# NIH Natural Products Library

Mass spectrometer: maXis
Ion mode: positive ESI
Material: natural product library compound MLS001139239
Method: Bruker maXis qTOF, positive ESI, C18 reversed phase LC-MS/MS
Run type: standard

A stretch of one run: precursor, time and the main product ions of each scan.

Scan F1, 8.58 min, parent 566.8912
112.087 = 0.449
158.965 = 0.831
159.102 = 0.432
184.880 = 0.449
226.946 = 0.907
283.286 = 0.381
300.866 = 0.347
485.857 = 0.365
563.372 = 0.822
563.405 = 0.381
563.852 = 0.407
564.371 = 1.000
564.509 = 0.483
564.835 = 0.356

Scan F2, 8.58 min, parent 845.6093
186.126 = 0.173
197.974 = 0.207
251.092 = 0.210
261.080 = 0.188
269.100 = 0.241
279.083 = 0.247
336.927 = 0.161
352.898 = 0.262
402.951 = 0.161
673.430 = 0.161
674.455 = 0.194
786.593 = 0.179
842.633 = 0.253
845.608 = 1.000

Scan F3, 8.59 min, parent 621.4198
114.882 = 0.180
198.944 = 0.160
216.911 = 0.194
226.943 = 0.163
240.953 = 0.163
333.066 = 0.160
340.357 = 0.265
618.353 = 0.173
618.419 = 0.177
618.457 = 0.184
619.400 = 0.190
619.416 = 0.299
619.492 = 0.299
621.419 = 1.000

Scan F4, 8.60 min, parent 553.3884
128.965 = 0.108
145.014 = 0.081
175.948 = 0.097
184.884 = 0.083
238.807 = 0.086
283.249 = 0.081
298.333 = 0.090
360.692 = 0.088
434.389 = 0.096
528.602 = 0.099
550.629 = 0.357
551.371 = 0.132
551.628 = 0.141
553.386 = 1.000

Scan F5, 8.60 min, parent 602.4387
161.060 = 0.462
179.069 = 0.210
189.054 = 0.183
207.064 = 0.381
225.075 = 1.000
433.259 = 0.223
488.307 = 0.191
490.311 = 0.329
493.272 = 0.396
545.377 = 0.325
546.388 = 0.171
598.888 = 0.155
600.419 = 0.171
602.441 = 0.475

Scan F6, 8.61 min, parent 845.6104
142.121 = 0.646
145.948 = 0.634
186.130 = 0.976
225.084 = 0.622
233.082 = 0.695
279.161 = 0.622
282.065 = 0.719
457.334 = 0.658
561.326 = 0.926
733.474 = 0.707
785.559 = 0.976
824.525 = 0.622
843.634 = 1.000
843.703 = 0.878

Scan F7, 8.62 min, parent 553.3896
129.981 = 0.072
158.959 = 0.055
271.063 = 0.063
298.343 = 0.075
299.356 = 0.058
335.819 = 0.052
492.037 = 0.055
493.216 = 0.058
550.562 = 0.071
550.624 = 0.214
551.316 = 0.062
551.375 = 0.086
551.619 = 0.119
553.388 = 1.000

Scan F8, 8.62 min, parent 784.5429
107.071 = 0.080
122.096 = 1.000
123.096 = 0.080
124.088 = 0.142
216.101 = 0.052
226.955 = 0.056
254.157 = 0.053
282.152 = 0.061
347.160 = 0.063
495.267 = 0.071
551.326 = 0.057
607.384 = 0.118
663.437 = 0.044
727.501 = 0.061

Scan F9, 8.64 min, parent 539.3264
162.049 = 0.060
167.059 = 0.061
283.262 = 0.102
368.416 = 0.056
385.162 = 0.073
441.217 = 0.635
442.217 = 0.135
497.280 = 1.000
498.281 = 0.443
499.291 = 0.086
537.333 = 0.082
537.390 = 0.084
537.446 = 0.079
539.329 = 0.206

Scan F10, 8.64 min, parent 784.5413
107.072 = 0.052
122.097 = 1.000
123.097 = 0.095
124.086 = 0.129
226.954 = 0.047
282.146 = 0.033
300.161 = 0.038
439.198 = 0.035
440.208 = 0.045
495.260 = 0.046
551.331 = 0.072
552.336 = 0.038
685.448 = 0.039
726.494 = 0.060

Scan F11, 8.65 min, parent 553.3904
158.960 = 0.181
175.959 = 0.168
254.235 = 0.199
281.061 = 0.186
283.251 = 0.181
298.348 = 0.504
370.202 = 0.190
371.356 = 0.190
404.333 = 0.234
550.536 = 0.203
550.627 = 0.894
551.354 = 0.938
551.631 = 0.558
553.390 = 1.000

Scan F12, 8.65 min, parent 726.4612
685.438 = 1.000
686.440 = 0.422
687.441 = 0.108
688.446 = 0.023

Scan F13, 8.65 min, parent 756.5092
221.110 = 0.127
241.182 = 0.130
243.934 = 0.222
265.967 = 0.271
318.910 = 0.176
496.276 = 0.135
685.090 = 0.130
685.436 = 0.743
686.440 = 1.000
687.434 = 0.157
711.381 = 0.401
712.379 = 0.642
713.382 = 0.203
753.547 = 0.133

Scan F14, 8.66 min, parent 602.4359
128.953 = 0.350
151.110 = 0.328
156.989 = 0.387
158.961 = 0.372
161.059 = 0.321
207.061 = 0.372
237.108 = 0.358
330.259 = 0.343
360.179 = 0.358
376.169 = 0.350
549.374 = 0.380
600.380 = 0.365
600.419 = 0.496
602.436 = 1.000

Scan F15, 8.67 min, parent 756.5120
241.153 = 0.192
265.969 = 0.282
281.935 = 0.192
294.943 = 0.174
439.218 = 0.230
551.332 = 0.206
647.378 = 0.178
685.436 = 1.000
686.439 = 0.958
687.448 = 0.275
687.533 = 0.192
688.464 = 0.167
712.387 = 0.317
754.473 = 0.230

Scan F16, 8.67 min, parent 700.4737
158.964 = 0.255
226.954 = 0.381
256.133 = 0.188
274.147 = 0.181
302.140 = 0.171
317.168 = 0.169
320.152 = 0.410
321.158 = 0.190
416.201 = 0.241
530.324 = 0.169
588.357 = 0.224
640.464 = 0.321
698.531 = 0.190
700.480 = 1.000

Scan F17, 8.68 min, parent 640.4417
122.096 = 0.071
123.093 = 0.090
158.969 = 0.071
252.152 = 0.080
265.945 = 0.073
283.275 = 0.101
284.270 = 0.142
292.130 = 0.071
333.862 = 0.080
351.147 = 0.198
366.170 = 0.411
367.387 = 0.078
419.225 = 0.075
640.448 = 1.000

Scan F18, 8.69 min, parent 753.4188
655.323 = 0.111
685.440 = 1.000
686.439 = 0.298
687.442 = 0.111
688.451 = 0.116
693.353 = 0.199
694.372 = 0.142
695.348 = 0.141
696.356 = 0.081
709.383 = 0.584
710.386 = 0.338
711.380 = 0.606
712.379 = 0.199
713.377 = 0.188

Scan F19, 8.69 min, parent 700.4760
226.956 = 0.218
246.152 = 0.167
256.142 = 0.264
274.141 = 0.189
302.145 = 0.234
320.152 = 0.458
416.198 = 0.302
445.265 = 0.197
528.332 = 0.172
588.359 = 0.172
640.452 = 0.283
641.469 = 0.251
697.521 = 0.237
700.473 = 1.000

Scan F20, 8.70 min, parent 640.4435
120.986 = 0.067
271.160 = 0.071
283.275 = 0.148
320.120 = 0.086
321.144 = 0.080
321.261 = 0.091
366.161 = 0.097
371.160 = 0.079
371.257 = 0.076
606.405 = 0.071
637.113 = 0.086
637.572 = 0.077
638.938 = 0.079
640.445 = 1.000

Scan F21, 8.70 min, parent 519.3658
154.805 = 0.194
182.050 = 0.169
196.070 = 0.169
203.078 = 0.176
264.104 = 0.180
315.897 = 0.183
395.007 = 0.173
407.236 = 0.748
408.241 = 0.687
463.303 = 0.219
511.797 = 0.201
517.380 = 0.320
517.441 = 0.230
519.373 = 1.000

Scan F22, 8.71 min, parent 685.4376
685.437 = 1.000

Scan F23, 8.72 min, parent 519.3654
295.114 = 0.139
296.110 = 0.121
297.294 = 0.109
298.105 = 0.161
305.195 = 0.148
331.181 = 0.127
385.209 = 0.112
407.240 = 0.433
408.243 = 0.279
438.157 = 0.155
443.397 = 0.142
477.528 = 0.133
517.372 = 0.206
519.361 = 1.000

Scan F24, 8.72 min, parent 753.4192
226.944 = 0.084
495.283 = 0.059
653.862 = 0.058
685.435 = 1.000
686.435 = 0.449
687.439 = 0.192
693.355 = 0.090
695.362 = 0.106
709.385 = 0.418
710.376 = 0.172
711.375 = 0.259
712.377 = 0.205
713.390 = 0.059
750.550 = 0.061

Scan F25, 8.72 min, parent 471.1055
116.053 = 0.433
116.073 = 0.212
129.984 = 0.212
172.114 = 1.000
173.117 = 0.159
174.113 = 0.197
184.901 = 0.159
204.086 = 0.226
269.856 = 0.207
288.027 = 0.159
368.675 = 0.173
414.200 = 0.168
429.274 = 0.168
469.322 = 0.178

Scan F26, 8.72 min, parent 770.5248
108.081 = 1.000
109.077 = 0.353
110.066 = 0.070
129.986 = 0.108
152.107 = 0.077
158.964 = 0.098
226.953 = 0.102
439.216 = 0.104
439.295 = 0.066
495.264 = 0.145
551.339 = 0.116
607.391 = 0.080
685.434 = 0.111
686.439 = 0.089

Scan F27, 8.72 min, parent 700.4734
158.962 = 0.314
201.125 = 0.266
226.949 = 0.472
228.138 = 0.371
246.152 = 0.262
256.129 = 0.616
257.147 = 0.266
302.129 = 0.363
320.152 = 0.323
416.198 = 0.380
445.254 = 0.332
591.387 = 0.301
640.459 = 0.437
700.467 = 1.000

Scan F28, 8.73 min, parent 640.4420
107.971 = 0.080
157.121 = 0.089
311.289 = 0.133
366.159 = 0.107
390.914 = 0.084
499.985 = 0.093
511.259 = 0.077
599.063 = 0.089
606.878 = 0.079
638.356 = 0.079
638.608 = 0.086
638.744 = 0.094
638.794 = 0.091
640.444 = 1.000

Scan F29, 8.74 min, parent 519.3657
197.971 = 0.095
242.919 = 0.082
252.884 = 0.093
283.712 = 0.082
381.320 = 0.095
407.238 = 0.249
408.247 = 0.143
463.301 = 0.148
501.374 = 0.087
506.866 = 0.085
511.276 = 0.101
516.329 = 0.103
517.365 = 0.275
519.367 = 1.000

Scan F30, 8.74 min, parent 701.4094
108.010 = 0.381
158.962 = 0.810
197.972 = 0.405
226.960 = 0.666
228.143 = 0.413
256.133 = 0.428
274.140 = 0.571
303.160 = 0.452
306.988 = 0.405
416.244 = 0.397
417.195 = 0.381
528.359 = 0.539
535.305 = 0.389
701.409 = 1.000

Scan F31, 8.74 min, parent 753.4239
226.956 = 0.086
269.908 = 0.070
495.263 = 0.077
685.433 = 1.000
686.435 = 0.386
686.503 = 0.105
687.422 = 0.084
693.348 = 0.099
695.357 = 0.076
696.345 = 0.066
709.377 = 0.196
709.439 = 0.068
710.392 = 0.216
711.378 = 0.309

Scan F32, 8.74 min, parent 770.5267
104.107 = 0.060
108.081 = 1.000
109.079 = 0.171
226.948 = 0.082
240.243 = 0.060
363.936 = 0.061
440.238 = 0.060
441.261 = 0.060
467.121 = 0.061
495.266 = 0.061
685.438 = 0.173
686.434 = 0.114
691.490 = 0.060
701.401 = 0.067

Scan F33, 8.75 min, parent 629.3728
107.960 = 0.159
134.884 = 0.188
184.990 = 0.140
204.018 = 0.155
400.315 = 0.166
407.785 = 0.162
408.167 = 0.144
449.338 = 0.196
520.330 = 0.181
574.504 = 0.155
598.911 = 0.162
626.314 = 0.210
626.399 = 0.155
629.371 = 1.000

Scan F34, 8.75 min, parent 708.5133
216.931 = 0.220
371.155 = 0.242
383.134 = 0.559
439.205 = 0.924
440.207 = 0.237
495.262 = 0.831
496.276 = 0.835
551.328 = 0.322
552.341 = 0.475
607.383 = 1.000
608.400 = 0.347
687.017 = 0.229
705.474 = 0.339
706.520 = 0.254

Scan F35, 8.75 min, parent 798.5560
121.992 = 0.105
134.095 = 0.165
135.954 = 0.092
136.112 = 1.000
137.111 = 0.337
138.105 = 0.111
226.959 = 0.123
460.076 = 0.121
495.261 = 0.187
551.343 = 0.107
607.384 = 0.123
608.415 = 0.109
795.538 = 0.192
795.593 = 0.141

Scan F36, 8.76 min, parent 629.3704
170.944 = 0.143
180.107 = 0.158
206.085 = 0.136
233.164 = 0.173
235.174 = 0.140
249.132 = 0.162
260.139 = 0.162
357.149 = 0.169
359.054 = 0.165
440.234 = 0.147
598.395 = 0.173
613.110 = 0.173
627.381 = 0.191
629.370 = 1.000

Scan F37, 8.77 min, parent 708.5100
216.930 = 0.262
217.094 = 0.206
228.080 = 0.215
363.177 = 0.283
383.146 = 0.275
439.197 = 0.657
440.205 = 0.446
495.267 = 0.734
551.331 = 1.000
552.333 = 0.288
607.386 = 0.459
608.398 = 0.339
663.451 = 0.335
687.482 = 0.219

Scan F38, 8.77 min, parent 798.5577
130.158 = 0.119
131.083 = 0.086
133.079 = 0.092
134.095 = 0.229
136.111 = 1.000
137.107 = 0.337
141.105 = 0.076
158.967 = 0.131
218.922 = 0.080
466.811 = 0.077
607.388 = 0.081
608.391 = 0.093
795.528 = 0.078
796.542 = 0.092

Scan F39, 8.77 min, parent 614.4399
232.101 = 0.210
236.097 = 0.210
236.994 = 0.210
310.320 = 0.215
316.111 = 0.220
330.160 = 0.224
344.168 = 0.229
390.186 = 0.294
495.230 = 0.271
502.314 = 0.949
503.306 = 0.262
612.440 = 0.229
612.534 = 0.266
614.439 = 1.000

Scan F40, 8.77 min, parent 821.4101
113.911 = 0.089
155.102 = 0.096
156.080 = 0.094
158.095 = 0.207
158.155 = 0.325
161.109 = 0.796
162.123 = 0.229
205.089 = 0.082
212.111 = 0.101
685.435 = 1.000
686.434 = 0.507
687.440 = 0.236
819.505 = 0.113
819.537 = 0.096

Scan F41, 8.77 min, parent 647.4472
107.966 = 0.187
123.079 = 0.276
226.981 = 0.191
243.936 = 0.187
491.671 = 0.196
535.318 = 0.258
536.332 = 0.196
557.534 = 0.244
618.558 = 0.204
644.487 = 0.276
644.895 = 0.200
645.436 = 0.280
645.492 = 0.511
647.449 = 1.000

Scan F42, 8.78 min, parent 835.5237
160.098 = 0.075
172.113 = 0.164
173.079 = 1.000
173.112 = 0.141
174.127 = 0.146
175.084 = 0.087
175.124 = 0.354
176.137 = 0.120
178.155 = 0.077
226.952 = 0.154
467.306 = 0.060
685.423 = 0.079
686.474 = 0.073
833.606 = 0.093

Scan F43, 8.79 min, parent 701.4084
99.049 = 0.403
132.115 = 0.427
158.959 = 0.920
182.078 = 0.403
226.946 = 1.000
227.967 = 0.468
362.907 = 0.379
372.164 = 0.371
376.145 = 0.427
416.191 = 0.532
421.932 = 0.403
664.485 = 0.419
685.424 = 0.637
701.406 = 0.863

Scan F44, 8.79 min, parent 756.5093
129.985 = 0.131
158.970 = 0.152
430.780 = 0.136
438.790 = 0.146
477.963 = 0.141
495.272 = 0.195
673.437 = 0.172
685.432 = 1.000
686.435 = 0.995
687.437 = 0.411
688.454 = 0.146
696.330 = 0.198
712.373 = 0.226
713.388 = 0.167

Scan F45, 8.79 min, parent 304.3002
194.095 = 0.209
212.238 = 1.000
214.235 = 0.281
288.192 = 0.317

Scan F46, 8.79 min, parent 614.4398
129.980 = 0.495
130.944 = 0.495
147.071 = 0.634
172.967 = 0.465
200.985 = 0.475
226.954 = 0.535
240.965 = 0.495
283.260 = 0.535
291.115 = 0.515
390.183 = 0.683
502.314 = 1.000
545.326 = 0.485
599.087 = 0.485
612.410 = 0.802

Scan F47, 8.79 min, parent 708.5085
147.112 = 0.248
384.144 = 0.265
439.203 = 0.808
495.265 = 1.000
496.261 = 0.615
497.267 = 0.286
551.334 = 0.598
552.348 = 0.389
607.388 = 0.521
663.463 = 0.427
688.483 = 0.248
705.462 = 0.585
705.513 = 0.252
706.524 = 0.252

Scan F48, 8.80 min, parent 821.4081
158.098 = 0.206
158.153 = 0.262
161.106 = 0.588
162.125 = 0.356
163.126 = 0.123
164.145 = 0.215
198.170 = 0.139
226.949 = 0.148
453.279 = 0.208
488.821 = 0.125
489.321 = 0.134
685.432 = 1.000
686.437 = 0.293
706.523 = 0.152

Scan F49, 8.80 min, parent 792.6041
125.101 = 0.081
128.140 = 0.069
129.985 = 0.081
130.159 = 1.000
131.158 = 0.201
158.962 = 0.128
251.096 = 0.075
383.133 = 0.069
459.794 = 0.070
677.412 = 0.079
685.435 = 0.104
686.441 = 0.151
687.422 = 0.070
789.525 = 0.085

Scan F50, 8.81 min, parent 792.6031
125.081 = 0.122
130.159 = 1.000
158.961 = 0.195
277.130 = 0.129
362.151 = 0.120
439.200 = 0.300
495.265 = 0.137
584.471 = 0.149
593.188 = 0.127
685.434 = 0.290
686.444 = 0.229
687.451 = 0.151
701.808 = 0.127
790.555 = 0.249

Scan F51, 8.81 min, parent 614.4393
159.149 = 0.326
256.254 = 0.275
276.935 = 0.303
339.700 = 0.320
372.181 = 0.298
392.312 = 0.281
417.017 = 0.270
475.339 = 0.259
502.309 = 0.601
503.337 = 0.259
611.425 = 0.275
611.932 = 0.270
612.425 = 0.522
614.436 = 1.000

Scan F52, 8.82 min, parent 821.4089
158.963 = 0.168
160.113 = 0.216
161.108 = 0.867
162.109 = 0.321
162.126 = 0.435
164.155 = 0.190
226.951 = 0.181
288.135 = 0.197
371.183 = 0.175
488.338 = 0.178
491.460 = 0.190
685.422 = 1.000
686.429 = 0.924
687.571 = 0.181

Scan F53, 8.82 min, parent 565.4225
135.122 = 0.159
158.965 = 0.438
226.955 = 0.376
283.280 = 0.159
312.333 = 0.167
376.154 = 0.213
389.255 = 0.151
419.724 = 0.171
497.275 = 0.155
519.796 = 0.194
540.078 = 0.171
562.394 = 0.194
563.378 = 1.000
565.427 = 0.477

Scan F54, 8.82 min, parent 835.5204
135.074 = 0.161
158.963 = 0.184
170.157 = 0.136
172.113 = 0.227
173.078 = 1.000
174.137 = 0.195
175.122 = 0.356
207.166 = 0.125
226.957 = 0.263
243.938 = 0.206
362.929 = 0.156
685.439 = 0.125
698.454 = 0.120
832.595 = 0.181

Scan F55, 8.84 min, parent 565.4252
133.837 = 0.124
158.003 = 0.165
158.968 = 0.143
160.985 = 0.132
179.105 = 0.135
226.952 = 0.353
228.231 = 0.118
311.817 = 0.138
319.135 = 0.121
359.222 = 0.118
451.131 = 0.124
562.569 = 0.118
563.383 = 1.000
565.427 = 0.639

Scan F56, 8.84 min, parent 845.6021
185.109 = 0.526
186.128 = 0.288
226.953 = 0.208
233.084 = 0.265
253.760 = 0.201
279.090 = 0.292
280.086 = 0.303
673.454 = 0.314
673.465 = 0.273
673.484 = 0.360
841.652 = 0.197
843.584 = 0.292
843.692 = 0.193
845.608 = 1.000

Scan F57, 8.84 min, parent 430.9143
96.020 = 0.354
97.066 = 0.292
125.003 = 0.396
136.999 = 0.285
158.962 = 0.486
161.017 = 0.292
191.127 = 0.319
210.989 = 0.354
237.939 = 0.257
244.138 = 0.354
299.169 = 0.250
311.297 = 1.000
312.292 = 0.604
429.326 = 0.764

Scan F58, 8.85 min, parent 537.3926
128.950 = 0.281
129.986 = 0.337
172.003 = 0.259
200.802 = 0.242
265.954 = 0.236
268.844 = 0.236
282.187 = 0.326
282.282 = 0.540
299.059 = 0.264
311.297 = 0.292
369.213 = 0.253
471.383 = 0.270
533.936 = 0.264
537.391 = 1.000

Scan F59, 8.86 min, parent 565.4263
122.103 = 0.114
158.964 = 0.119
171.130 = 0.124
196.056 = 0.112
221.134 = 0.139
226.955 = 0.313
232.051 = 0.134
390.203 = 0.132
544.386 = 0.112
545.608 = 0.139
562.378 = 0.112
562.884 = 0.197
563.378 = 0.821
565.428 = 1.000

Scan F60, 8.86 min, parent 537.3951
129.985 = 0.172
139.134 = 0.214
158.960 = 0.321
197.985 = 0.210
218.014 = 0.160
226.955 = 0.160
260.144 = 0.164
272.262 = 0.156
282.273 = 0.164
351.154 = 0.160
352.879 = 0.225
404.361 = 0.156
534.493 = 0.160
537.403 = 1.000

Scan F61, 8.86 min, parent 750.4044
200.101 = 0.085
216.922 = 0.095
387.219 = 0.105
447.915 = 0.085
449.108 = 0.092
653.315 = 0.092
685.436 = 0.343
693.351 = 0.324
694.350 = 0.193
695.339 = 0.130
709.381 = 1.000
710.381 = 0.491
711.387 = 0.617
712.385 = 0.186

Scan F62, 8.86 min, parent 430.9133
128.941 = 0.385
134.892 = 0.385
158.961 = 0.981
216.137 = 0.413
226.952 = 0.303
252.885 = 0.321
293.195 = 0.312
309.355 = 0.303
311.292 = 0.890
312.304 = 0.358
420.048 = 0.422
429.276 = 0.321
429.308 = 1.000
429.330 = 0.495

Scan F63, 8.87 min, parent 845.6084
185.113 = 0.229
207.097 = 0.170
217.089 = 0.217
226.946 = 0.157
233.080 = 0.193
235.100 = 0.155
265.968 = 0.193
430.720 = 0.170
492.331 = 0.155
561.361 = 0.175
673.463 = 0.204
843.613 = 0.227
844.055 = 0.204
845.612 = 1.000

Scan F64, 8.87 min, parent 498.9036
149.091 = 0.398
158.964 = 1.000
184.888 = 0.447
226.953 = 0.670
230.247 = 0.408
255.243 = 0.272
295.107 = 0.388
353.088 = 0.350
403.689 = 0.408
441.222 = 0.359
496.203 = 0.427
496.345 = 0.602
497.263 = 0.320
497.338 = 0.301

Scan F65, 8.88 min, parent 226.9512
116.065 = 0.860
117.067 = 0.473
117.977 = 0.452
141.054 = 0.656
156.080 = 0.634
171.085 = 0.516
182.092 = 0.462
184.098 = 0.807
186.113 = 0.484
195.101 = 0.720
197.098 = 0.473
198.112 = 0.473
209.109 = 1.000
209.891 = 0.731

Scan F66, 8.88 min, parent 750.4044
226.950 = 0.148
631.425 = 0.058
638.305 = 0.059
653.316 = 0.070
685.435 = 0.110
686.445 = 0.057
693.355 = 0.087
694.347 = 0.120
695.353 = 0.234
696.363 = 0.064
709.382 = 1.000
710.388 = 0.402
711.381 = 0.441
712.385 = 0.207

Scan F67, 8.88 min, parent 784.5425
122.097 = 1.000
122.149 = 0.105
123.097 = 0.365
124.088 = 0.174
226.951 = 0.224
243.942 = 0.222
337.109 = 0.116
358.207 = 0.107
552.333 = 0.118
607.393 = 0.127
741.351 = 0.145
781.188 = 0.145
781.514 = 0.192
782.197 = 0.204

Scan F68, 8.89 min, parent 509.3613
170.027 = 0.461
172.115 = 0.417
226.964 = 0.483
236.982 = 0.374
261.133 = 0.483
293.041 = 0.483
334.137 = 0.417
371.157 = 0.692
397.236 = 0.417
408.160 = 0.374
465.163 = 0.374
506.337 = 0.670
507.335 = 0.692
509.363 = 1.000

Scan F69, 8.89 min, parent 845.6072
185.106 = 0.207
215.077 = 0.167
226.948 = 0.339
251.088 = 0.255
265.967 = 0.156
279.090 = 0.409
297.093 = 0.406
317.189 = 0.185
430.914 = 0.212
475.362 = 0.153
673.467 = 0.298
786.590 = 0.215
844.061 = 0.185
845.610 = 1.000

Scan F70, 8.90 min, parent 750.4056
158.965 = 0.078
226.951 = 0.088
487.178 = 0.060
653.316 = 0.067
654.310 = 0.062
685.443 = 0.079
693.352 = 0.155
694.354 = 0.169
695.356 = 0.081
696.353 = 0.104
709.377 = 1.000
710.379 = 0.440
711.382 = 0.640
712.385 = 0.214

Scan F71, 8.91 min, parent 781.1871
106.070 = 0.165
116.138 = 0.150
122.097 = 1.000
158.968 = 0.153
243.947 = 0.224
265.963 = 0.239
325.987 = 0.156
361.030 = 0.153
372.096 = 0.162
777.543 = 0.153
778.597 = 0.201
779.502 = 0.174
779.546 = 0.207
781.182 = 0.965

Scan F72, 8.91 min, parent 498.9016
158.963 = 1.000
159.971 = 0.516
173.114 = 0.441
184.885 = 0.365
191.035 = 0.419
204.042 = 0.387
217.103 = 0.409
226.950 = 0.989
227.954 = 0.387
228.953 = 0.462
266.285 = 0.667
361.117 = 0.398
371.164 = 0.387
480.317 = 0.355

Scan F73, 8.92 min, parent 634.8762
121.126 = 0.286
158.963 = 0.764
226.950 = 1.000
265.968 = 0.246
269.255 = 0.251
283.263 = 0.362
292.959 = 0.221
309.802 = 0.266
379.214 = 0.296
413.173 = 0.226
565.426 = 0.337
631.647 = 0.236
632.473 = 0.312
632.903 = 0.372

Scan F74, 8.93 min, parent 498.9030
129.992 = 0.303
158.965 = 1.000
176.993 = 0.260
182.898 = 0.249
196.976 = 0.230
226.950 = 0.273
252.875 = 0.206
269.092 = 0.236
270.101 = 0.230
303.227 = 0.206
353.121 = 0.230
452.195 = 0.249
495.581 = 0.242
497.331 = 0.515

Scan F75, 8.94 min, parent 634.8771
129.992 = 0.246
130.099 = 0.232
158.962 = 0.913
226.951 = 1.000
283.258 = 0.256
311.205 = 0.251
311.289 = 0.401
311.324 = 0.242
434.889 = 0.232
453.352 = 0.246
545.267 = 0.251
565.410 = 0.314
566.421 = 0.367
599.400 = 0.275

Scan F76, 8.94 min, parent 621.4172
183.068 = 0.160
193.118 = 0.117
226.955 = 0.198
273.168 = 0.120
283.250 = 0.140
310.319 = 0.129
349.160 = 0.117
438.116 = 0.126
534.395 = 0.132
540.176 = 0.138
577.328 = 0.132
617.852 = 0.132
619.407 = 0.195
621.417 = 1.000

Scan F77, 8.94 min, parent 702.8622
125.975 = 0.209
146.001 = 0.198
158.964 = 0.436
197.972 = 0.168
219.922 = 0.190
226.952 = 1.000
240.948 = 0.176
362.932 = 0.168
373.106 = 0.168
601.346 = 0.194
633.308 = 0.172
668.531 = 0.168
669.471 = 0.179
672.370 = 0.216

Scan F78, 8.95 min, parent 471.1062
116.051 = 0.683
117.058 = 0.213
132.989 = 0.218
135.032 = 0.213
136.910 = 0.232
171.904 = 0.204
172.076 = 0.199
172.115 = 1.000
175.121 = 0.246
223.160 = 0.213
226.221 = 0.218
234.038 = 0.208
242.988 = 0.280
268.021 = 0.218

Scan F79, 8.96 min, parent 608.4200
129.990 = 0.143
202.119 = 0.122
239.089 = 0.115
255.226 = 0.117
283.266 = 0.157
320.049 = 0.138
335.065 = 0.124
400.979 = 0.124
437.259 = 0.115
564.281 = 0.146
570.853 = 0.122
605.423 = 0.143
606.415 = 0.289
608.420 = 1.000

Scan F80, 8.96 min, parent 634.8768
158.964 = 0.651
172.100 = 0.184
176.977 = 0.220
201.132 = 0.177
226.956 = 1.000
252.876 = 0.173
253.252 = 0.180
309.288 = 0.188
326.296 = 0.173
331.229 = 0.180
443.218 = 0.192
566.427 = 0.212
569.294 = 0.177
578.343 = 0.231

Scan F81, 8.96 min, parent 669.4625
110.110 = 0.152
129.993 = 0.158
158.963 = 0.143
171.063 = 0.140
226.954 = 0.237
235.847 = 0.146
265.964 = 0.219
283.262 = 0.523
284.277 = 0.211
294.946 = 0.158
311.295 = 0.301
312.301 = 0.231
643.816 = 0.149
669.470 = 1.000

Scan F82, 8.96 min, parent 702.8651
139.080 = 0.125
158.964 = 0.212
184.885 = 0.207
226.953 = 1.000
227.198 = 0.144
228.953 = 0.174
292.214 = 0.133
362.927 = 0.250
368.252 = 0.130
429.275 = 0.147
430.906 = 0.128
432.134 = 0.177
479.253 = 0.136
667.338 = 0.158

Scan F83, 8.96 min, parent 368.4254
184.885 = 0.327
199.965 = 0.188
257.828 = 0.193
279.079 = 0.198
320.097 = 0.376
324.332 = 0.213
325.322 = 0.188
336.137 = 0.213
349.741 = 0.198
351.340 = 0.277
358.174 = 0.317
366.140 = 0.198
366.208 = 0.193
368.423 = 1.000

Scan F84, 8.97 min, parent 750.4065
269.095 = 0.040
387.209 = 0.043
521.227 = 0.037
653.318 = 0.084
655.324 = 0.052
693.347 = 0.281
694.358 = 0.140
695.352 = 0.132
696.351 = 0.076
709.382 = 1.000
710.383 = 0.469
711.382 = 0.545
712.383 = 0.248
713.382 = 0.069

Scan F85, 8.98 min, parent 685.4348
107.963 = 0.051
111.005 = 0.041
148.031 = 0.054
158.959 = 0.042
176.041 = 0.039
226.958 = 0.086
229.098 = 0.053
264.107 = 0.041
302.926 = 0.041
473.359 = 0.039
583.736 = 0.049
656.917 = 0.043
683.568 = 0.045
685.437 = 1.000

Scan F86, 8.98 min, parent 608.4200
136.001 = 0.040
150.040 = 0.038
226.945 = 0.105
237.111 = 0.033
255.226 = 0.058
282.274 = 0.051
315.935 = 0.037
328.327 = 0.038
335.067 = 0.086
379.951 = 0.044
383.182 = 0.035
565.266 = 0.035
606.396 = 0.044
608.422 = 1.000

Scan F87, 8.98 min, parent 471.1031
116.052 = 0.421
123.046 = 0.246
133.003 = 0.240
158.966 = 0.213
172.115 = 1.000
173.117 = 0.229
197.981 = 0.279
200.056 = 0.235
204.082 = 0.224
208.070 = 0.229
268.022 = 0.224
268.991 = 0.240
327.084 = 0.224
469.411 = 0.262

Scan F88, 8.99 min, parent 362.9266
154.963 = 0.339
158.967 = 0.235
161.015 = 0.365
226.952 = 1.000
268.293 = 0.278
288.166 = 0.191
298.267 = 0.226
322.075 = 0.391
332.125 = 0.400
338.829 = 0.174
361.337 = 0.296

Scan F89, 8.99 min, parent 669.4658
107.967 = 0.069
133.994 = 0.088
158.960 = 0.081
226.954 = 0.145
265.964 = 0.111
283.264 = 0.213
311.294 = 0.309
312.296 = 0.109
330.241 = 0.078
635.912 = 0.073
650.256 = 0.080
666.460 = 0.078
667.453 = 0.095
669.470 = 1.000

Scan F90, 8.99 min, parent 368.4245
234.120 = 0.133
267.127 = 0.160
280.089 = 0.139
284.292 = 0.133
310.304 = 0.119
320.085 = 0.126
321.107 = 0.136
323.118 = 0.119
324.329 = 0.129
324.354 = 0.133
335.084 = 0.129
337.105 = 0.139
351.109 = 0.153
368.425 = 1.000

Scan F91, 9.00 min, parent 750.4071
315.056 = 0.036
441.296 = 0.052
505.194 = 0.037
653.316 = 0.039
654.333 = 0.034
693.346 = 0.234
694.348 = 0.089
695.346 = 0.112
696.345 = 0.049
709.381 = 1.000
710.384 = 0.503
711.380 = 0.535
712.384 = 0.198
713.390 = 0.055
